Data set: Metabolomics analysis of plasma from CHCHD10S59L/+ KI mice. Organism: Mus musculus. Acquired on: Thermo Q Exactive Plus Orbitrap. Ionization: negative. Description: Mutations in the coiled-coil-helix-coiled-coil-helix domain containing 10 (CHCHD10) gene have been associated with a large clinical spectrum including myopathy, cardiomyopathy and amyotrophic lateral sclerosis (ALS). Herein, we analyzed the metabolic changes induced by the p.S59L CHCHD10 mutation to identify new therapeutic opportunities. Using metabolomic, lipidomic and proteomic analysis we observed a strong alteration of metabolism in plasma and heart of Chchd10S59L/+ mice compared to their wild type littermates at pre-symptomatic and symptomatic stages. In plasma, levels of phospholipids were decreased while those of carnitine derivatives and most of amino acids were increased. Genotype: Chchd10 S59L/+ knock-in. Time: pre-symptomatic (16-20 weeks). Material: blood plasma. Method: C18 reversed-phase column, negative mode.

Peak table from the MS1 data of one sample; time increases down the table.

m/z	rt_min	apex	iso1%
403.198	10.60	2.9e5	-
104.953	10.60	2.7e5	-
132.922	10.61	8.8e5	-
102.956	10.61	7.4e5	-
128.949	10.61	5.7e5	-
245.013	10.61	4.8e5	-
118.926	10.61	4.4e5	-
157.011	10.61	2.9e5	-
110.975	10.61	2.6e5	-
613.320	10.61	2.4e5	-
117.918	10.61	9.2e5	-
61.987	10.61	4.1e5	-
415.282	10.61	2.2e5	-
225.113	10.61	2.1e5	-
136.891	10.61	2.0e5	-
341.198	10.61	1.9e5	-
317.161	10.61	1.8e5	-
582.882	10.61	1.8e5	-
750.307	10.61	1.7e5	-
276.049	10.61	1.7e5	-
159.102	10.61	7.0e5	12
185.081	10.61	2.7e5	-
514.894	10.61	2.4e5	-
446.906	10.62	3.7e5	-
132.867	10.62	2.8e5	-
259.119	10.62	2.6e5	-
442.173	10.62	1.8e5	-
612.317	10.62	6.5e5	-
153.018	10.62	2.7e5	-
326.234	10.63	5.0e5	22
407.218	10.63	3.1e5	-
313.166	10.63	1.8e5	-
308.224	10.63	2.8e5	-
164.071	10.63	2.7e5	-
208.061	10.64	4.8e5	-
388.235	10.64	4.1e5	-
126.904	10.64	2.2e5	-
199.133	10.65	3.1e5	-
299.150	10.65	3.3e5	27
258.171	10.65	1.8e5	-
200.129	10.65	1.1e6	13
164.927	10.65	4.8e5	-
537.221	10.65	3.6e5	41
268.117	10.65	1.9e5	-
255.160	10.66	1.8e5	-
341.245	10.67	2.7e5	-
259.155	10.67	2.4e5	-
342.229	10.67	2.1e5	-
377.120	10.69	1.9e5	22
309.133	10.69	7.0e5	17
346.235	10.69	2.2e5	-
538.350	10.70	2.3e5	27
316.213	10.70	1.9e5	-
305.062	10.71	2.0e5	-
157.086	10.71	1.2e6	11
146.960	10.71	5.5e5	-
364.227	10.71	1.8e5	-
225.074	10.72	5.7e5	11
241.145	10.72	7.3e5	14
185.118	10.73	2.0e5	-
211.058	10.73	5.7e5	11
241.106	10.73	3.8e5	-
448.948	10.74	1.1e6	9
117.918	10.74	6.8e5	-
280.967	10.74	4.4e5	-
348.955	10.74	3.9e5	-
146.987	10.74	1.9e5	-
153.018	10.74	1.8e5	-
285.171	10.74	3.6e5	18
367.213	10.75	4.2e5	-
207.102	10.75	1.8e5	-
253.145	10.75	1.2e6	16
305.137	10.75	3.1e5	-
321.132	10.75	2.3e5	-
117.918	10.76	5.7e5	-
144.074	10.76	1.9e5	-
299.082	10.76	8.6e5	-
373.086	10.76	8.1e5	16
367.069	10.76	5.2e5	17
393.229	10.76	4.0e5	29
435.057	10.76	3.1e5	-
209.118	10.76	2.5e5	-
295.070	10.76	1.9e5	-
197.118	10.77	8.1e5	12
453.248	10.77	2.4e5	-
326.234	10.77	4.2e5	23
308.224	10.77	2.3e5	-
475.230	10.77	2.3e5	-
310.203	10.78	7.3e5	17
271.156	10.78	4.3e5	-
118.926	10.78	3.5e5	-
441.074	10.78	3.5e5	-
337.038	10.79	3.1e5	-
370.223	10.79	2.9e5	-
301.156	10.79	2.3e5	-
311.177	10.79	3.3e5	-
230.997	10.80	6.6e5	-
361.100	10.80	2.0e5	-
221.082	10.81	3.3e5	-
245.140	10.81	2.8e5	-
389.198	10.81	1.9e5	-
323.050	10.81	1.9e5	-
287.151	10.82	8.0e5	-
371.256	10.82	7.3e5	20
118.926	10.82	3.2e5	-
309.133	10.82	2.2e5	-
390.035	10.82	1.7e5	-
146.960	10.83	5.8e5	-
313.166	10.83	5.1e5	23
190.948	10.83	2.6e5	-
389.032	10.83	9.8e5	-
214.087	10.83	4.8e5	18
188.951	10.83	3.5e5	-
457.020	10.83	2.3e5	-
377.071	10.84	3.9e5	-
118.926	10.84	3.1e5	-
343.026	10.84	2.6e5	-
361.203	10.84	4.7e5	23
256.939	10.84	2.4e5	-
256.192	10.85	5.4e5	-
417.214	10.85	2.6e5	32
385.224	10.85	2.3e5	-
100.932	10.85	2.8e5	-
329.177	10.85	1.9e5	24
285.182	10.87	3.7e5	12
267.122	10.87	2.5e5	-
180.102	10.89	4.5e5	15
259.155	10.90	2.4e5	-
118.926	10.91	3.5e5	-
255.124	10.91	2.4e5	-
201.149	10.92	8.1e5	10
469.202	10.92	4.8e5	24
229.144	10.92	3.6e5	-
373.227	10.92	2.1e5	-
249.111	10.92	6.5e5	15
121.065	10.92	4.0e5	-
183.138	10.92	3.5e5	-
539.281	10.92	2.4e5	-
388.271	10.92	2.0e5	-
349.003	10.92	5.2e5	18
193.087	10.92	4.5e5	12
146.960	10.93	4.6e5	-
241.108	10.93	3.9e5	-
540.366	10.93	3.0e5	37
447.098	10.94	5.6e5	17
395.075	10.94	4.0e5	-
380.114	10.94	2.3e5	-
383.054	10.94	2.3e5	-
229.018	10.94	2.0e5	-
515.086	10.94	1.8e5	-
441.081	10.94	1.7e5	-
333.105	10.94	9.0e5	15
177.973	10.94	3.7e5	-
319.153	10.94	3.5e5	-
487.278	10.94	3.1e5	-
463.063	10.94	3.0e5	-
577.248	10.94	2.8e5	-
265.117	10.94	1.8e5	-
213.113	10.95	6.2e5	16
373.094	10.95	5.0e5	15
498.356	10.95	2.8e5	35
195.102	10.95	2.3e5	-
267.133	10.95	1.8e5	-
508.301	10.95	6.2e5	29
576.289	10.95	3.3e5	-
326.129	10.95	2.7e5	-
401.092	10.95	2.2e5	-
301.094	10.95	2.2e5	-
626.312	10.95	2.0e5	41
508.110	10.95	1.8e5	-
264.158	10.96	7.0e5	-
372.135	10.96	5.8e5	20
467.148	10.96	5.1e5	29
177.091	10.96	4.8e5	10
118.926	10.96	3.4e5	-
372.064	10.96	3.3e5	26
440.122	10.96	3.3e5	-
507.342	10.96	3.0e5	-
121.064	10.96	7.6e5	12
157.142	10.96	7.2e5	-
342.102	10.96	6.5e5	20
228.160	10.96	4.3e5	16
267.144	10.96	4.3e5	-
300.135	10.96	4.0e5	-
514.127	10.96	2.4e5	-
226.145	10.96	2.3e5	-
278.153	10.96	2.2e5	-
441.298	10.96	1.9e5	-
207.051	10.96	4.4e5	-
225.150	10.96	2.8e5	-
371.105	10.96	2.5e5	-
446.139	10.97	5.0e5	24
79.956	10.97	1.9e5	-
118.926	10.97	2.8e5	-
309.133	10.97	2.3e5	-
369.229	10.98	9.1e5	21
287.151	10.98	9.0e5	16
146.960	10.98	3.8e5	-
207.102	10.99	2.0e5	-
398.969	10.99	1.9e5	-
